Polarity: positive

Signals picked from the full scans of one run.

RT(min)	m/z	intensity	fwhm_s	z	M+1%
1.05	205.951	2.1e1	5	-	-
1.05	113.968	2.0e1	4	-	-
1.05	367.998	1.5e1	4	-	-
1.07	113.963	2.2e1	8	-	-
1.07	145.047	9.1e0	7	-	-
1.10	104.067	1.1e1	5	-	-
1.10	105.119	8.1e0	3	-	-
1.11	322.968	3.8e1	7	-	-
1.11	321.963	3.1e1	6	-	-
1.11	229.972	1.8e1	5	-	-
1.11	495.004	1.7e1	6	-	-
1.11	177.952	1.1e1	4	-	-
1.11	133.064	8.1e0	4	-	-
1.12	231.967	1.6e1	4	-	-
1.12	175.122	1.2e1	3	-	-
1.12	382.083	3.5e1	3	-	-
1.12	157.013	2.9e1	3	-	-
1.12	324.962	1.4e1	8	-	-
1.13	129.019	1.1e1	15	-	-
1.13	102.052	1.0e1	4	-	-
1.15	337.078	6.1e0	4	-	-
1.16	362.997	2.8e1	4	-	-
1.16	134.042	8.1e0	8	-	-
1.17	187.944	8.1e0	5	-	-
1.18	145.952	6.3e0	5	-	-
1.20	130.969	2.0e1	6	-	-
1.21	158.964	2.3e1	5	-	-
1.22	259.969	1.1e1	4	-	-
1.23	189.041	2.0e1	5	-	-
1.23	543.127	1.4e1	5	-	-
1.23	115.041	1.4e1	8	-	-
1.25	128.954	2.6e1	5	-	-
1.25	130.964	2.0e1	6	-	-
1.25	130.051	1.9e1	6	-	-
1.26	141.961	4.8e1	9	-	-
1.26	113.967	2.8e1	8	-	-
1.26	278.106	1.0e1	4	-	-
1.27	152.059	4.6e1	3	-	-
1.27	382.081	1.5e1	7	-	-
1.27	169.014	6.1e0	4	-	-
1.29	460.204	2.1e1	4	-	-
1.29	130.970	1.9e1	3	-	-
1.29	365.098	1.5e1	4	-	-
1.30	136.061	4.4e1	3	-	-
1.30	308.089	3.9e1	3	-	-
1.30	219.098	1.9e1	3	-	-
1.32	161.090	4.0e1	4	-	-
1.32	142.954	6.1e0	4	-	-
1.34	102.090	1.1e1	5	-	-
1.35	158.960	2.9e1	10	-	-
1.36	130.048	2.0e1	4	-	-
1.36	125.023	1.8e1	5	-	-
1.36	189.036	1.3e1	6	-	-
1.37	114.966	1.0e1	4	-	-
1.38	113.963	2.8e1	9	-	-
1.39	143.036	2.0e1	6	-	-
1.39	115.040	1.6e1	5	-	-
1.39	465.982	1.1e1	6	-	-
1.39	102.014	7.1e0	6	-	-
1.40	263.013	1.7e1	3	-	-
1.40	193.926	6.5e0	3	-	-
1.42	104.055	2.9e1	5	-	-
1.44	269.973	1.3e1	4	-	-
1.44	102.055	9.2e0	5	-	-
1.46	463.969	1.5e1	4	-	-
1.47	405.977	4.4e1	4	-	-
1.48	123.006	2.6e1	3	-	-
1.48	431.031	8.1e0	3	-	-
1.49	130.054	3.0e1	3	-	-
1.49	347.967	2.0e1	5	-	-
1.49	451.976	1.8e1	5	-	-
1.49	422.025	7.1e0	3	-	-
1.50	449.971	5.5e1	4	-	-
1.50	147.030	4.5e1	4	-	-
1.50	406.145	4.4e1	3	-	-
1.50	363.546	1.8e1	3	-	-
1.50	193.034	1.7e1	4	-	-
1.50	454.974	1.3e1	4	-	-
1.50	126.031	8.0e0	2	-	-
1.50	328.583	7.1e0	3	-	-
1.51	215.017	5.7e1	5	-	-
1.51	175.026	3.6e1	3	-	-
1.51	201.955	2.9e1	4	-	-
1.51	248.033	2.9e1	3	-	-
1.51	263.953	3.1e1	6	-	-
1.51	407.028	2.8e1	4	-	-
1.51	323.079	1.5e1	4	-	-
1.51	392.988	9.1e0	5	-	-
1.52	201.960	2.4e1	4	-	-
1.52	187.105	1.9e1	3	-	-
1.53	175.111	1.6e1	5	-	-
1.53	538.127	1.1e1	5	-	-
1.54	189.041	9.1e0	5	-	-
1.54	187.941	6.2e0	4	-	-
1.55	188.091	1.8e1	5	-	-
1.55	102.092	1.3e1	8	-	-
1.56	256.125	3.1e1	4	-	-
1.56	104.111	1.2e1	4	-	-
1.56	114.973	8.1e0	5	-	-
1.56	169.016	1.7e1	5	-	-
1.59	117.932	1.7e1	4	-	-
1.59	263.006	6.1e0	4	-	-
1.60	130.051	3.7e1	6	-	-
1.62	201.957	1.1e1	3	-	-
1.62	275.991	9.1e0	4	-	-
1.64	228.965	3.6e1	3	-	-
1.64	155.003	7.9e0	3	-	-
1.64	187.948	7.3e0	2	-	-
1.65	117.939	1.1e1	5	-	-
1.65	114.971	9.1e0	7	-	-
1.65	154.964	6.1e0	9	-	-
1.67	107.960	7.1e0	8	-	-
1.67	128.951	3.1e1	18	-	-
1.68	167.054	7.1e0	3	-	-
1.70	160.105	6.1e0	6	-	-
1.72	166.057	3.2e1	6	-	-
1.72	322.584	2.2e1	3	2	59
1.73	139.966	1.1e1	3	-	-
1.73	118.949	7.1e0	5	-	-
1.73	124.050	3.0e1	6	-	-
1.73	127.041	1.2e1	3	-	-
1.73	114.967	8.0e0	5	-	-
1.73	149.954	6.1e0	3	-	-
1.75	117.936	1.8e1	2	-	-
1.76	121.065	2.0e1	8	-	-
1.76	277.026	7.1e0	4	-	-
1.77	130.967	2.9e1	17	-	-
1.77	186.957	1.4e1	4	-	-
1.78	107.954	7.1e0	9	-	-
1.78	115.037	6.9e0	4	-	-
1.79	102.091	1.0e1	10	-	-
1.79	106.997	6.1e0	5	-	-
1.80	145.930	1.4e1	12	-	-
1.80	114.977	7.1e0	4	-	-
1.80	185.941	6.1e0	4	-	-
1.82	323.085	4.3e1	3	-	-
1.82	148.062	1.2e1	8	-	-
1.82	143.963	1.2e1	6	-	-
1.83	514.123	5.1e1	5	-	-
1.83	323.576	1.2e1	4	-	-
1.83	290.571	9.1e0	3	-	-
1.83	102.009	7.1e0	4	-	-
1.84	115.043	7.1e0	5	-	-
1.85	130.970	3.9e1	3	-	-
1.85	113.967	3.5e1	8	-	-
1.85	310.138	1.2e1	4	-	-
1.86	245.079	1.6e1	3	-	-
1.89	113.964	4.4e1	7	-	-
1.89	189.957	3.7e1	4	-	-
1.89	172.959	8.1e0	4	-	-
1.89	129.020	6.1e0	3	-	-
1.89	104.108	6.1e0	4	-	-
1.89	538.125	4.8e1	3	-	-
1.89	119.049	4.1e1	3	-	-
1.89	298.570	3.7e1	4	-	-
1.90	328.144	1.5e1	3	-	-
1.91	241.160	4.2e1	6	-	-
1.91	213.981	2.8e1	3	-	-
1.94	142.050	2.6e1	3	-	-
1.97	133.107	4.3e1	2	-	-
1.98	260.160	3.4e1	4	-	-
1.98	156.969	9.1e0	7	-	-
1.98	182.967	7.5e0	6	-	-
1.99	102.011	8.8e0	4	-	-
2.00	322.082	1.6e1	4	-	-
2.00	155.000	8.9e0	4	-	-
2.01	141.958	5.6e1	11	-	-
2.01	128.953	2.9e1	16	-	-
2.01	219.130	1.9e1	3	-	-
2.02	114.973	9.1e0	4	-	-
2.03	116.067	1.9e1	3	-	-
2.06	186.085	8.1e0	3	-	-
2.09	111.025	1.2e1	2	-	-
2.10	130.010	7.6e0	5	-	-
2.11	348.062	1.2e1	7	-	-
2.11	261.149	2.3e1	4	-	-
2.11	182.964	7.5e0	4	-	-
2.12	142.967	8.1e0	4	-	-
2.12	102.016	7.1e0	6	-	-
2.12	317.189	6.1e0	5	-	-
2.13	102.011	1.2e1	8	-	-
2.14	186.957	2.3e1	14	-	-
2.14	159.961	9.1e0	6	-	-
2.15	145.925	9.1e0	4	-	-
2.15	111.988	8.1e0	3	-	-
2.16	422.114	2.3e1	3	-	-
2.16	102.090	1.1e1	3	-	-
2.16	143.954	6.8e0	3	-	-
2.17	111.020	1.5e1	6	-	-
2.17	123.045	7.1e0	4	-	-
2.18	143.034	9.1e0	3	-	-
2.21	261.144	5.3e1	4	-	-
2.22	322.070	8.7e0	5	-	-
2.22	112.958	7.1e0	4	-	-
2.23	189.129	8.1e0	2	-	-
2.24	128.953	3.7e1	11	-	-
2.25	111.979	1.2e1	9	-	-
2.25	153.040	9.8e0	3	-	-
2.26	182.084	8.1e0	2	-	-
2.27	389.204	7.1e0	4	-	-
